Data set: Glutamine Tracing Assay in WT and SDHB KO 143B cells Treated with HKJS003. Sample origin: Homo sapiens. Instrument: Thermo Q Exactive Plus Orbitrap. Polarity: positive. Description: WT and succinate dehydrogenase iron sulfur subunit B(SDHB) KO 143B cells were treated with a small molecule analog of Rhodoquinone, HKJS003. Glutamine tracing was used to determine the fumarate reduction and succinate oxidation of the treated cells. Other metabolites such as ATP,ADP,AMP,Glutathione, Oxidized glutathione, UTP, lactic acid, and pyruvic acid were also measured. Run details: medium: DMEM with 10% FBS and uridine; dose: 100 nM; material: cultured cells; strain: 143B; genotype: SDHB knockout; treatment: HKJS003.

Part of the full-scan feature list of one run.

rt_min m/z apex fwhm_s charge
9.98 97.029 1.4e5 9 -
9.98 627.950 1.3e5 16 -
9.98 567.063 1.1e5 13 -
9.98 187.013 8.9e4 13 -
9.98 725.927 5.1e4 14 -
9.98 532.963 5.1e4 12 -
9.98 139.053 4.9e4 63 -
9.98 629.946 4.4e4 9 -
9.98 89.037 3.4e4 9 -
9.98 199.133 3.3e4 32 -
9.98 220.170 3.3e4 13 -
10.00 589.045 3.4e5 13 1
10.00 176.038 1.7e5 13 -
10.00 222.116 7.8e4 48 -
10.00 214.099 5.7e4 30 -
10.00 665.040 4.9e4 12 -
10.00 137.059 4.8e4 32 -
10.00 205.155 4.3e4 15 -
10.00 180.102 4.0e4 30 -
10.00 160.133 3.7e4 42 -
10.00 605.019 3.6e4 9 -
10.00 502.987 3.5e4 9 -
10.00 137.065 3.0e4 23 -
10.00 556.052 3.0e4 12 -
10.00 213.216 2.9e4 41 -
10.00 172.147 2.9e4 23 -
10.00 213.094 2.8e4 32 -
10.00 206.191 2.6e4 16 -
10.00 285.200 2.5e4 13 -
10.02 191.066 2.5e5 15 -
10.02 450.067 1.4e5 13 -
10.02 426.991 1.1e5 16 -
10.02 105.104 5.3e4 32 -
10.02 192.063 3.9e4 9 -
10.02 223.169 3.9e4 73 -
10.02 124.044 3.8e4 14 -
10.02 183.169 3.8e4 25 -
10.02 393.206 3.6e4 12 -
10.02 138.103 3.2e4 39 -
10.02 760.221 2.7e4 19 -
10.05 611.027 8.6e4 13 -
10.05 156.133 4.7e4 72 -
10.05 310.087 4.4e4 45 -
10.05 124.059 4.2e4 62 -
10.05 104.113 3.9e4 10 -
10.05 628.950 3.3e4 13 -
10.05 259.957 3.1e4 7 -
10.05 290.146 3.1e4 7 -
10.05 138.066 2.9e4 16 -
10.07 291.130 1.1e5 10 -
10.07 295.143 7.1e4 7 -
10.07 274.015 6.9e4 15 -
10.07 91.055 5.4e4 20 -
10.07 283.122 4.1e4 9 -
10.07 84.064 3.2e4 41 -
10.10 337.172 8.9e4 13 -
10.10 294.140 8.1e4 12 -
10.10 134.045 6.0e4 13 -
10.10 295.150 3.6e4 6 -
10.10 139.988 3.4e4 10 -
10.10 128.082 3.4e4 6 -
10.10 149.060 3.3e4 17 -
10.10 252.144 3.2e4 25 -
10.10 133.086 3.0e4 16 -
10.12 343.040 3.4e4 10 -
10.12 82.014 3.3e4 20 -
10.12 97.065 3.2e4 30 -
10.14 309.166 6.8e4 10 -
10.14 364.065 5.8e4 12 -
10.14 311.101 4.8e4 42 -
10.17 140.011 1.5e5 13 -
10.17 303.048 1.3e5 16 -
10.17 130.164 3.9e4 16 -
10.17 88.079 3.3e4 12 -
10.17 74.106 3.2e4 15 -
10.19 333.058 7.8e4 17 -
10.19 618.074 6.9e4 25 -
10.19 118.091 5.5e4 36 -
10.19 106.053 4.4e4 6 -
10.19 202.108 4.3e4 90 -
10.22 243.027 3.2e5 12 -
10.22 98.985 3.0e5 13 -
10.22 207.006 2.1e5 12 -
10.22 278.064 2.1e5 12 -
10.22 543.049 8.2e4 9 -
10.22 109.029 7.8e4 12 -
10.22 298.993 7.1e4 12 -
10.22 744.083 5.1e4 10 -
10.22 201.160 4.4e4 23 -
10.22 221.074 4.1e4 30 -
10.22 147.078 3.2e4 23 -
10.22 176.962 3.1e4 10 -
10.22 284.053 3.0e4 7 -
10.22 383.218 2.9e4 12 -
10.24 148.061 3.7e5 12 -
10.24 432.112 3.3e5 12 -
10.24 261.037 3.2e5 12 -
10.24 427.095 2.4e5 12 -
10.24 433.109 1.7e5 12 -
10.24 305.001 1.5e5 13 -
10.24 310.115 1.1e5 12 -
10.24 402.978 9.5e4 15 -
10.24 355.173 7.9e4 13 -
10.24 706.083 7.6e4 17 -
10.24 521.068 5.9e4 6 -
10.24 440.963 5.7e4 16 -
10.24 343.054 4.8e4 9 -
10.24 360.996 4.8e4 13 -
10.24 356.169 4.7e4 13 -
10.24 99.045 4.7e4 10 -
10.24 455.091 4.6e4 10 -
10.24 565.031 4.3e4 6 -
10.24 257.153 3.5e4 33 -
10.24 320.975 3.4e4 10 -
10.24 489.030 3.4e4 9 -
10.27 327.080 2.3e5 12 -
10.27 175.144 2.1e5 16 -
10.27 311.112 8.0e4 12 -
10.27 454.094 6.6e4 13 -
10.27 449.077 4.8e4 10 -
10.27 526.432 4.5e4 125 -
10.27 424.960 4.2e4 10 -
10.27 160.153 3.8e4 134 -
10.27 168.158 2.9e4 12 -
10.29 144.048 2.7e5 31 -
10.29 289.131 2.1e5 12 -
10.29 283.117 9.3e4 12 -
10.29 277.103 8.4e4 12 -
10.29 706.226 5.6e4 22 -
10.29 106.053 5.1e4 19 -
10.29 428.093 4.9e4 13 -
10.29 488.032 4.7e4 10 -
10.29 168.978 3.5e4 39 -
10.29 429.279 3.3e4 81 -
10.31 288.134 3.2e5 12 -
10.31 705.939 6.3e4 19 -
10.31 284.114 5.5e4 9 -
10.31 618.199 4.9e4 26 -
10.31 373.051 3.9e4 13 -
10.31 120.966 3.6e4 35 -
10.31 266.109 2.5e4 7 -
10.34 70.066 1.9e5 83 -
10.34 298.097 5.7e4 29 -
10.34 259.957 3.3e4 26 -
10.34 225.173 2.9e4 6 -
10.34 154.091 2.1e4 22 -
10.36 405.023 8.1e4 13 -
10.36 442.147 4.3e4 10 -
10.36 222.112 3.9e4 10 -
10.39 74.094 1.5e5 9 -
10.39 380.858 7.6e4 26 -
10.39 243.074 2.9e4 15 -
10.39 170.154 2.8e4 49 -
10.39 190.183 2.5e4 16 -
10.39 263.133 2.3e4 6 -
10.41 336.140 8.6e4 9 -
10.41 291.082 7.6e4 10 -
10.41 240.925 6.2e4 23 -
10.41 313.064 4.3e4 9 -
10.41 536.374 3.7e4 35 -
10.41 313.176 3.3e4 49 -
10.44 203.007 1.9e5 83 -
10.44 262.907 1.7e5 29 -
10.44 746.099 6.1e4 12 -
10.44 236.957 5.0e4 51 -
10.44 379.916 4.8e4 35 -
10.44 134.045 3.6e4 10 -
10.44 185.117 3.3e4 54 -
10.44 258.207 2.8e4 19 -
10.44 129.055 2.7e4 20 -
10.44 192.175 2.3e4 16 -
10.46 96.081 4.1e5 31 -
10.46 617.948 7.6e4 13 -
10.46 290.146 5.2e4 15 -
10.46 399.250 5.1e4 241 -
10.46 130.164 3.7e4 16 -
10.46 182.118 2.9e4 22 -
10.46 656.162 2.8e4 9 -
10.46 759.223 2.7e4 31 -
10.46 200.165 2.5e4 28 -
10.46 198.113 2.4e4 16 -
10.46 99.100 2.4e4 13 -
10.48 617.823 7.1e4 16 -
10.48 322.874 4.2e4 36 -
10.48 218.984 3.6e4 31 -
10.48 139.988 3.5e4 26 -
10.48 259.191 3.2e4 47 -
10.48 316.866 3.0e4 17 -
10.48 440.825 2.9e4 19 -
10.48 139.076 2.9e4 25 -
10.48 404.008 2.8e4 12 -
10.48 180.102 2.6e4 6 -
10.48 137.065 2.5e4 15 -
10.48 213.216 2.3e4 12 -
10.48 124.938 2.3e4 13 -
10.51 330.073 8.2e4 42 -
10.51 158.922 6.5e4 35 -
10.51 198.944 4.1e4 39 -
10.51 340.884 3.2e4 19 -
10.51 335.932 3.0e4 20 -
